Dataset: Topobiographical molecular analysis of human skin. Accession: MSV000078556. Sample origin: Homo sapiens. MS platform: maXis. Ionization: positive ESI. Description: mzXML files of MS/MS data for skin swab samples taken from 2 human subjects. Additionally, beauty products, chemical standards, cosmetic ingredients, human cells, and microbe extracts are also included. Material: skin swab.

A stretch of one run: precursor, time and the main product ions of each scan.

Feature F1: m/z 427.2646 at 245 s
m/e,Relative intensity
95.0462,52
105.0317,54
118.0748,50
167.0706,77
195.1433,50
211.1075,65
217.0827,52
217.1618,50
229.1898,52
231.0704,58
251.0804,52
289.1166,50
293.1706,54
295.0834,52
310.1121,100
311.1221,65
357.2083,52
371.2239,50
376.2397,58
386.1170,67
425.2085,63
425.2497,60

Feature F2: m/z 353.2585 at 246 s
m/e,Relative intensity
121.1013,44
127.1143,40
145.0441,38
145.0968,42
167.1477,46
176.0990,38
191.1425,40
192.0562,38
197.1091,38
219.1911,38
223.1265,38
224.1433,50
235.1334,44
235.2340,42
238.1122,42
250.1425,50
251.0805,40
280.8070,42
292.9597,44
296.2254,38
337.2527,38
351.2106,100

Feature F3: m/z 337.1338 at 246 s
m/e,Relative intensity
109.0592,42
133.0803,40
137.0265,42
137.0591,38
158.1022,38
159.1165,38
161.9882,40
178.9946,38
189.0838,36
191.1095,38
195.1156,42
219.1087,49
226.0822,38
227.1328,42
230.1058,42
233.0527,38
235.0115,40
235.0633,38
258.0974,40
291.1996,42
317.1904,40
335.2213,100

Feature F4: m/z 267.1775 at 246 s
m/e,Relative intensity
109.1028,100
119.0859,69
135.0739,54
144.0593,67
151.1189,54
160.0532,67
161.1290,59
172.0490,54
178.1444,56
183.0471,69
197.0505,56
215.0254,62
225.1893,59
228.2338,67
229.2230,59
231.1808,59
232.1358,64
233.2166,59
237.1223,59
249.1463,59
252.1577,59
265.1398,95

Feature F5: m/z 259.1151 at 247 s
m/e,Relative intensity
99.0396,6
105.0333,7
106.0387,7
106.0875,26
127.0449,7
129.0652,8
137.0941,7
145.0178,7
160.1236,7
163.0728,7
166.0699,7
173.1487,8
186.1346,7
191.0601,7
199.1696,100
200.1737,12
203.9845,7
216.1465,7
222.0083,7
225.0700,7
243.2074,7
257.2645,7

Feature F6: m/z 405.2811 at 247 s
m/e,Relative intensity
97.1006,6
107.0864,2
125.0971,6
143.1073,3
171.1011,11
189.1119,8
199.1334,4
211.1339,2
217.1447,16
218.1465,3
227.1271,26
228.1310,3
245.1385,36
246.1416,6
293.2132,2
313.1975,2
369.2276,26
370.2264,5
371.2357,2
387.2385,100
388.2423,23

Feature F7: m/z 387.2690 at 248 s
m/e,Relative intensity
107.0849,21
125.0956,53
129.0720,26
144.1070,22
153.0915,50
171.1022,66
189.1122,100
192.0425,20
213.1259,21
221.0584,20
222.0972,21
228.1268,22
245.1362,26
250.8443,24
259.1654,26
282.1280,21
314.1209,20
351.2491,26
369.2231,82
370.2262,46
385.2079,21
385.2559,32

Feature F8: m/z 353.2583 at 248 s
m/e,Relative intensity
105.0705,23
139.0776,22
143.1111,29
151.1214,23
159.0913,27
175.1134,22
183.1063,25
187.9809,24
192.1362,21
201.0646,25
209.1249,33
213.1114,21
217.1385,21
225.1207,29
236.0764,22
239.0304,23
286.1563,27
300.1565,26
321.1616,30
333.1759,47
351.1848,37
351.2155,100

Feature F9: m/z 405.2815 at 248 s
m/e,Relative intensity
97.1029,3
125.0965,6
143.1064,5
171.0999,8
189.1145,5
195.0699,2
217.1429,17
218.1492,4
227.1272,20
228.1294,5
231.1608,3
235.1319,2
245.1380,29
246.1366,3
369.2255,24
370.2281,3
371.2155,4
385.2066,2
387.2380,100
388.2409,25
388.3014,3
389.2434,4

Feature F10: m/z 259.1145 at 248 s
m/e,Relative intensity
105.0311,75
106.0407,32
106.0816,32
109.0622,40
119.0815,35
125.0559,35
127.1187,50
129.0990,47
159.1188,45
163.0730,37
164.0769,100
165.0772,50
197.0086,48
199.1700,63
200.1015,33
209.0960,40
223.1650,33
226.1599,40
241.1127,33
243.1484,38
257.0826,33
257.2484,37

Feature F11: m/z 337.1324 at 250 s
m/e,Relative intensity
109.1028,86
117.0035,75
123.0431,89
133.0550,82
155.1041,79
159.0811,79
167.1065,71
170.9164,71
176.0699,71
178.1284,86
179.0078,100
193.1018,86
194.0838,71
198.1544,86
199.1099,75
207.1370,100
218.1326,82
220.1310,79
267.0338,82
299.1754,82
304.0807,75
335.1761,79

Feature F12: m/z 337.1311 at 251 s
m/e,Relative intensity
110.0581,34
176.0726,29
211.0729,34
212.1025,29
221.1115,38
223.1418,30
226.1121,60
235.1301,30
236.1405,34
239.9749,34
251.1403,30
252.1180,38
258.0910,31
265.1543,38
290.1487,34
305.1682,30
311.0509,36
318.1674,33
327.1572,35
328.1252,34
335.1848,84
335.2165,100

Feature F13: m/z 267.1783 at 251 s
m/e,Relative intensity
105.0297,54
106.0345,39
107.0853,52
109.0239,38
121.0662,38
123.0872,48
129.0674,45
133.1032,39
135.0831,52
152.0784,36
167.0654,34
181.0833,34
182.9072,36
213.1287,45
225.0729,41
231.1354,63
232.1491,39
247.1110,36
247.2142,52
249.1424,50
265.1438,100
265.2564,41

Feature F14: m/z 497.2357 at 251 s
m/e,Relative intensity
91.0573,3
115.0526,3
119.0859,6
215.1041,4
235.1318,3
259.0910,9
261.1105,100
262.1146,10
263.1120,4
277.1342,7
281.1469,3
286.1192,3
290.1656,4
337.1054,5
367.1288,3
371.1971,3
377.1571,5
379.2925,3
393.1472,4
413.1615,3
438.2641,3
463.2207,5

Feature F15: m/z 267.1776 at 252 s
m/e,Relative intensity
105.0357,100
121.0640,44
121.1022,46
125.0925,48
132.9610,52
157.1063,50
161.1314,54
162.0893,52
163.0856,54
163.1124,46
180.1134,46
181.0806,65
183.1357,50
209.1161,67
221.1439,56
231.1421,50
231.1755,46
233.2195,88
239.1163,48
249.1388,52
265.1422,96
265.1851,88

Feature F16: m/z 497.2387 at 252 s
m/e,Relative intensity
105.0713,5
149.0946,8
156.9991,5
157.0539,5
189.1290,5
201.0672,5
215.1332,5
216.0674,5
227.0937,6
237.1589,5
245.1365,5
259.0936,27
260.0967,5
261.1096,100
262.1129,10
283.1071,5
313.1101,5
317.7109,6
319.1052,5
417.1597,6
479.3275,7
494.3120,6

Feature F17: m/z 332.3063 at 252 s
m/e,Relative intensity
105.0334,28
109.0965,7
119.0490,7
122.0670,7
141.0894,7
149.0598,100
150.0621,7
167.0701,7
187.1297,7
197.1174,7
215.1390,12
216.1024,7
225.1116,7
230.1087,7
258.1612,7
262.1182,7
267.0092,10
267.1020,8
277.2235,7
279.1634,7
302.1297,10
316.2702,7

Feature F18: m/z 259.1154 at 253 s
m/e,Relative intensity
97.0708,34
105.0337,29
121.1034,37
137.0553,41
139.0677,29
145.0680,35
146.0250,31
158.0522,31
159.1363,38
164.0754,100
188.0571,29
217.1032,31
225.0430,29
227.0896,38
229.7681,35
235.0815,34
237.1283,37
239.0917,34
240.1289,41
241.0747,37
243.0740,32
257.2493,44

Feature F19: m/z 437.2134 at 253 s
m/e,Relative intensity
123.1203,9
131.0840,9
142.0814,30
191.1012,9
208.0722,9
226.0881,12
235.1344,25
247.1391,9
257.0953,9
283.0536,10
295.1637,9
317.1339,28
318.1612,9
341.2955,9
368.1199,9
377.1551,100
378.1561,27
382.1321,9
398.8204,9
428.1506,9
435.2299,12
435.2712,43

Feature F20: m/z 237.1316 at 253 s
m/e,Relative intensity
97.1002,3
104.9176,3
105.0333,40
105.0724,3
106.0374,7
112.9869,3
115.0765,32
117.0917,6
123.0445,5
127.0784,3
133.0825,3
145.1015,4
153.0213,3
157.1029,3
162.0818,3
162.1223,3
163.0757,100
164.0814,11
165.0874,3
182.0772,4
196.0915,3
215.0224,4

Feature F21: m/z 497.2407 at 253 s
m/e,Relative intensity
117.0697,3
131.0877,3
163.0772,2
246.1617,2
259.0941,100
260.0975,24
261.1098,60
262.1138,12
317.1736,2
343.1050,3
437.1794,3
463.3136,4
495.2269,3

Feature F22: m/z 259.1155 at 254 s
m/e,Relative intensity
115.0120,33
117.0917,38
139.0740,42
146.0659,36
161.1289,30
163.0752,54
164.0800,100
165.0849,30
170.9761,33
179.0105,33
194.1725,37
206.0683,34
211.0648,34
212.0909,34
223.0313,33
225.1236,34
229.0755,45
236.0978,82
236.1985,33
245.0690,39
247.0873,61
254.8338,32

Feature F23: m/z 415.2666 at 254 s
m/e,Relative intensity
97.0999,28
117.0708,14
123.0453,13
125.0949,45
126.0997,11
129.0742,9
143.1064,14
152.9648,9
171.1010,47
172.1045,22
189.1125,65
190.1138,15
193.1156,10
227.1271,100
228.1331,11
245.1309,15
259.0910,32
259.1493,9
260.0985,8
261.1084,30
262.1171,9
397.2172,57

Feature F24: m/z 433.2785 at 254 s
m/e,Relative intensity
97.1015,3
125.0973,5
133.1009,2
171.1018,7
189.1107,7
227.1280,51
228.1313,7
245.1393,100
246.1414,16
397.2226,20
398.2257,6
415.2324,49
416.2356,11
417.2383,4

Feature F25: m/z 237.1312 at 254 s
m/e,Relative intensity
94.0718,5
95.0482,8
96.9592,5
105.0342,64
106.0365,9
114.0461,6
115.0753,36
137.0985,6
157.0988,6
162.9486,6
163.0758,100
164.0800,13
183.0416,6
189.1083,8
191.0361,5
200.1352,6
209.0542,5
210.0631,6
210.1121,6
227.0594,11
227.1297,5
229.0815,8

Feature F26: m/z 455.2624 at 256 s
m/e,Relative intensity
109.0301,83
132.0547,77
133.0642,80
156.0912,87
194.0755,80
200.0340,77
229.1146,80
252.1431,80
254.1106,87
263.1042,90
267.0858,100
269.0868,80
278.0915,73
288.1236,77
295.1517,73
299.1129,73
307.1928,83
308.0123,80
340.6530,83
391.1981,77
452.2679,77
453.2360,87

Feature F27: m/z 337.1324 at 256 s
m/e,Relative intensity
105.0358,40
137.0614,21
152.9870,21
153.0165,18
156.0614,22
164.9955,22
187.1531,19
200.7856,19
209.0415,22
222.1179,20
239.1226,21
241.8760,21
248.8895,20
258.1071,22
295.1416,20
296.0543,21
303.1641,19
318.1188,21
319.2084,22
321.1956,21
335.1782,52
335.2224,100

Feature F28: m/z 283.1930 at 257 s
m/e,Relative intensity
105.0338,3
105.0683,3
107.0488,100
107.1203,4
108.0516,11
109.0987,3
131.0913,3
133.0654,13
147.0792,9
177.1004,3
184.0653,3
189.1279,37
190.1296,4
197.1147,3
200.1859,3
204.0555,4
205.0857,3
221.1825,4
245.0713,3
266.1542,3
270.1031,4
281.1903,3

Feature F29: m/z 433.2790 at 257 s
m/e,Relative intensity
107.0860,2
125.0960,7
171.1019,7
189.1109,4
227.1286,78
228.1302,13
229.1281,3
245.1386,49
246.1430,5
397.2219,29
398.2255,8
415.2328,100
416.2353,20
417.2375,3

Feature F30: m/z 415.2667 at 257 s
m/e,Relative intensity
97.1002,8
125.0965,25
133.0688,5
153.0920,7
155.1091,6
165.1309,8
171.1022,36
172.1089,6
175.1110,6
189.1109,26
227.1286,100
228.1302,9
245.1390,6
261.1115,8
272.1590,6
313.2264,7
379.2590,7
381.2248,12
397.2211,42
398.2225,14
399.2375,6
400.2433,9

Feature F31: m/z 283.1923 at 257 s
m/e,Relative intensity
107.0488,100
108.0518,24
120.0534,6
121.0653,4
122.0703,6
125.0938,5
127.1143,5
133.0658,9
146.0972,7
147.0812,16
157.1294,4
175.1479,5
181.1717,4
183.0982,4
189.1276,29
189.1587,6
199.1016,5
213.0950,5
245.0464,4
251.1702,4
263.1333,4
281.1374,5

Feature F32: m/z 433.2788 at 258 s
m/e,Relative intensity
97.1015,3
107.0861,3
111.0833,3
125.0961,8
171.1029,12
189.1130,11
215.1099,2
227.1281,100
228.1299,15
229.1323,3
245.1384,65
245.1832,3
246.1446,9
279.1501,3
297.0779,3
395.2701,2
397.2223,44
398.2264,10
399.2329,3
415.2338,92
416.2381,29
417.2429,7

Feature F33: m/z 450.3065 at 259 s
m/e,Relative intensity
92.0503,5
93.0717,5
95.0520,5
101.0640,5
108.0322,9
111.0824,5
113.0249,5
117.0647,5
125.0937,8
189.1094,9
215.1113,9
216.0937,9
217.0914,5
227.1284,45
245.1380,29
246.1449,6
318.1612,5
333.1657,5
397.2169,17
415.2306,100
416.2356,19
431.1916,13

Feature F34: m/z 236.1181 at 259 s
m/e,Relative intensity
105.0337,47
113.0968,6
117.0884,11
118.9752,5
119.0143,6
122.9548,7
123.0408,10
133.1077,6
137.0637,6
137.1009,7
160.9876,6
163.0756,100
177.0895,7
209.0442,6
213.1054,6
217.0299,6
221.1558,5
221.1853,7
226.0193,6
227.0620,6
230.0786,7
234.0810,14

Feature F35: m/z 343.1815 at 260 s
m/e,Relative intensity
91.0573,3
105.0332,50
139.1127,3
153.0917,4
159.1163,3
163.0754,100
164.0763,14
176.0674,3
177.1374,3
183.1439,3
187.1477,3
195.1323,3
201.0815,3
222.0527,3
249.1593,4
253.1545,3
258.0974,3
264.1165,3
273.1571,3
277.1733,3
309.2209,3
315.1576,3

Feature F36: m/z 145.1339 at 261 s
m/e,Relative intensity
97.1014,19
103.0761,100
104.0803,14
105.0684,16
109.1001,27
111.0846,16
115.0770,23
116.0713,13
117.0920,27
123.0387,12
127.1088,26
128.0620,15
130.0110,13

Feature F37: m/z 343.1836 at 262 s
m/e,Relative intensity
98.0724,4
105.0338,34
106.0352,5
107.0400,4
125.0959,6
127.0941,5
127.1142,4
135.1062,4
139.0751,5
145.1088,4
157.1214,5
160.9901,4
163.0760,100
164.0806,6
206.0882,5
211.1322,6
227.1656,5
245.1583,4
291.2005,7
293.1817,5
293.2105,19
311.2200,5

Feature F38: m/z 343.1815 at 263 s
m/e,Relative intensity
97.1002,7
105.0327,69
105.0683,6
107.0359,6
121.0596,6
127.1120,6
163.0748,100
164.0782,20
165.9571,6
167.1091,6
175.0715,6
209.0414,6
211.1288,9
225.1116,8
237.1068,7
273.1799,6
280.2108,6
290.0944,6
293.2164,7
297.9832,7
327.2139,6
329.1920,7

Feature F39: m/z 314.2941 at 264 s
m/e,Relative intensity
105.0344,35
106.0350,6
108.0876,4
109.1008,4
139.1162,6
149.0595,100
150.0650,12
156.1087,5
170.0935,5
171.0439,4
173.1094,5
173.1382,4
179.1436,4
183.1386,7
223.0553,4
223.1028,5
224.1297,4
241.0851,4
246.1432,4
259.1622,4
278.1813,4
294.2086,6

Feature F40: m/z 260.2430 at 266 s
m/e,Relative intensity
105.0337,16
106.0865,100
107.0884,11
113.0588,17
153.0140,13
199.1683,69
200.1746,13
209.0817,17
209.1522,12
227.1297,13
235.1272,13
242.2133,14

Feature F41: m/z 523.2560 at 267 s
m/e,Relative intensity
105.0358,42
117.0750,38
127.1143,44
128.0597,94
148.0888,36
149.0631,38
239.0856,42
261.1098,100
267.1605,38
271.1497,41
273.1044,42
283.1432,39
298.0828,38
331.0489,58
349.1936,47
365.1339,44
421.2305,38
485.2811,41
487.3398,47
521.2667,53
521.2795,75
521.3249,81

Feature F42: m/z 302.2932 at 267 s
m/e,Relative intensity
97.0677,4
106.0631,4
109.0991,7
139.0759,4
165.1646,4
181.1073,4
183.1747,10
206.0653,4
232.0944,4
234.2178,5
236.2370,24
237.2386,5
246.2193,5
248.2387,6
249.2183,4
254.2467,5
266.2474,100
267.1955,5
267.2526,17
268.2599,5
280.1509,4
284.2579,13

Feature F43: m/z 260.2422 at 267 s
m/e,Relative intensity
106.0855,100
107.0881,14
107.9491,12
120.0903,12
139.1079,17
141.0752,12
167.9944,14
186.0449,13
194.8517,13
199.1678,25
208.1368,13
217.0709,13
218.1003,14
221.0582,12
221.1883,11
224.1669,11
227.1656,11
228.7355,11
230.0092,14
235.0591,11
237.1037,14
258.0973,17

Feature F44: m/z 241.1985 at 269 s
m/e,Relative intensity
105.0336,43
106.0394,13
119.0815,9
123.0408,8
125.0626,9
126.1008,8
142.1280,10
145.0530,8
153.0681,8
157.0789,7
163.0748,100
164.0779,30
167.1476,8
181.1207,9
186.9219,7
195.1722,8
195.9857,7
199.1660,8
203.1135,8
220.0956,9
223.1768,8
239.1360,10

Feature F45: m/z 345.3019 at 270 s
m/e,Relative intensity
105.0326,63
106.0356,15
111.8655,9
125.0204,9
157.0864,13
163.0755,100
164.0776,11
197.1343,9
202.0440,9
203.1760,10
223.0849,9
223.1740,9
226.2181,30
234.0858,9
257.0668,11
263.2010,15
281.2103,9
290.1081,11
300.1167,11
304.1098,10
322.1242,10
343.1550,11

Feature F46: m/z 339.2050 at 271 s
m/e,Relative intensity
105.0330,8
123.1159,8
127.1143,8
138.0642,8
139.1198,10
145.0992,9
146.9877,8
174.1022,8
202.1175,8
215.0342,7
245.1180,8
271.1203,8
273.2228,7
301.1527,9
303.7459,8
305.1808,13
307.1965,7
318.1862,10
323.1392,8
323.1885,8
337.1057,100
337.2329,10

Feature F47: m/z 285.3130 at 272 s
m/e,Relative intensity
183.1693,2
240.2329,100
241.2359,16
242.2394,2
283.1548,2

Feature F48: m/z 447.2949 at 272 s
m/e,Relative intensity
97.1022,9
105.0329,18
125.0977,14
133.1032,9
149.0245,28
149.0595,43
193.0871,28
203.1391,9
227.1287,50
237.0733,21
241.1420,46
242.1540,17
245.1426,20
247.1528,9
259.1542,28
311.1047,9
331.1647,9
411.2369,37
412.2392,16
429.2479,100
430.2477,16
445.2578,18

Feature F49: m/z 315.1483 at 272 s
m/e,Relative intensity
91.0535,6
105.0326,42
107.0504,6
108.0876,5
109.1069,6
125.0938,6
129.0539,6
131.0946,8
133.1032,8
134.1075,6
148.8350,6
149.0601,100
150.0636,17
163.1136,6
189.1521,6
221.1115,6
237.1039,7
258.1645,8
263.2056,6
279.1958,8
282.1646,6
295.0801,6

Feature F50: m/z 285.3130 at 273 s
m/e,Relative intensity
103.1312,5
106.0878,5
109.1018,5
113.0611,5
113.9612,5
114.0588,4
120.8585,5
125.0648,4
153.0509,4
169.9975,4
182.0746,5
184.1435,4
200.0593,5
200.1437,4
211.1393,6
213.1636,4
238.1336,5
240.2327,100
241.2344,27
242.2339,5
267.1902,4
283.1640,5

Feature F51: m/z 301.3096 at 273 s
m/e,Relative intensity
107.0490,4
111.0804,2
113.0591,4
137.0637,3
155.0769,2
165.1615,2
167.0346,3
171.0594,2
186.1291,3
196.0804,3
209.1535,3
227.1322,2
232.0158,3
239.9010,3
240.2324,100
241.2370,18
242.2347,4
266.2558,3
281.1402,2
283.0603,2
285.1414,3
287.9448,3

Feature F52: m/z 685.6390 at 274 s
m/e,Relative intensity
133.0998,7
147.0797,7
184.2001,6
199.1520,6
205.1161,6
217.1647,6
240.2316,100
241.2342,26
286.1628,7
319.1834,12
321.9671,6
343.2953,71
344.2972,10
345.3076,10
365.2783,7
401.8955,7
428.9285,7
465.2383,7
473.8199,7
547.6530,6
683.3174,8
683.3799,9

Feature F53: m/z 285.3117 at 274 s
m/e,Relative intensity
106.0849,41
112.1179,20
121.0706,24
135.0739,22
146.0587,21
157.1038,19
168.1126,21
176.9310,25
183.1035,19
191.1287,21
192.9996,22
197.1063,19
216.1113,20
217.1530,20
223.1442,24
237.1834,21
240.2314,100
241.2371,42
245.0774,19
253.1766,19
260.0847,20
267.1898,20

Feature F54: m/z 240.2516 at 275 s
m/e,Relative intensity
95.0894,2
101.0599,2
105.0332,61
123.0435,7
123.1158,3
132.0409,3
141.1281,2
163.0752,100
163.1503,3
164.0776,12
171.0515,3
175.1503,5
181.0912,2
183.1738,11
195.1391,2
196.0163,3
198.0927,2
199.0677,3
200.0732,2
210.0716,3
221.1549,5
233.0737,3

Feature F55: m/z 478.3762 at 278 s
m/e,Relative intensity
109.0716,8
118.0705,9
123.0430,9
144.0902,8
167.0867,9
193.1625,9
220.0455,9
223.0640,9
234.0857,9
261.1123,19
279.1900,9
280.2641,16
281.2735,9
287.1895,8
316.2854,100
317.2865,19
324.4011,10
363.2041,9
420.2475,9
445.2214,12
460.3270,15
475.2555,15

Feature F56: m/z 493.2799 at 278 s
m/e,Relative intensity
121.0400,52
147.1105,55
175.1162,52
186.1046,52
191.0325,59
192.1525,59
193.1220,61
228.1646,59
246.9703,61
255.1163,57
260.1135,68
280.1542,59
289.1031,55
293.1786,80
369.1772,61
382.1476,68
455.1913,70
473.3266,100
475.3222,57
477.2472,66
477.3058,59
491.2729,100

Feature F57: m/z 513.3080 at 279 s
m/e,Relative intensity
105.0724,100
111.0447,74
111.0677,57
133.0985,55
139.0798,74
143.1039,64
206.0225,55
245.0626,67
245.1303,57
275.0836,90
277.1838,55
286.1090,67
310.2179,60
325.2359,55
326.1473,60
327.6643,55
362.8366,76
376.1818,64
461.3140,62
479.2960,86
493.2733,60
497.3211,90

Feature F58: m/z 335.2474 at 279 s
m/e,Relative intensity
105.0328,36
113.0588,30
127.0806,24
149.0921,24
150.0625,100
155.1053,25
163.0729,24
180.9977,26
182.9905,25
207.0998,35
210.2360,25
219.1409,26
221.0671,27
229.0122,30
248.1590,29
252.1273,29
258.1420,27
274.1469,29
307.1440,25
317.2086,64
331.2115,35
333.2119,26

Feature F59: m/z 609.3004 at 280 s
m/e,Relative intensity
129.0660,34
131.0845,26
139.0799,28
157.0989,27
194.1005,27
227.1286,42
296.1125,26
313.2123,29
328.1433,37
337.2090,36
347.2237,29
368.1452,27
385.3064,27
519.4943,26
537.3360,28
549.2255,49
557.3502,32
572.3019,33
591.3481,37
593.8358,28
607.3450,55
609.3052,100

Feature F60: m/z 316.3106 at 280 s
m/e,Relative intensity
105.0348,42
106.0371,13
115.0547,7
121.1035,8
125.0983,6
141.1273,6
149.0593,100
150.0642,10
151.1164,6
168.1466,6
189.1111,6
190.1104,6
233.1939,6
251.0931,6
259.1654,9
263.0914,7
263.2075,7
279.1972,18
279.2347,7
280.2661,17
286.2370,7
299.0758,7
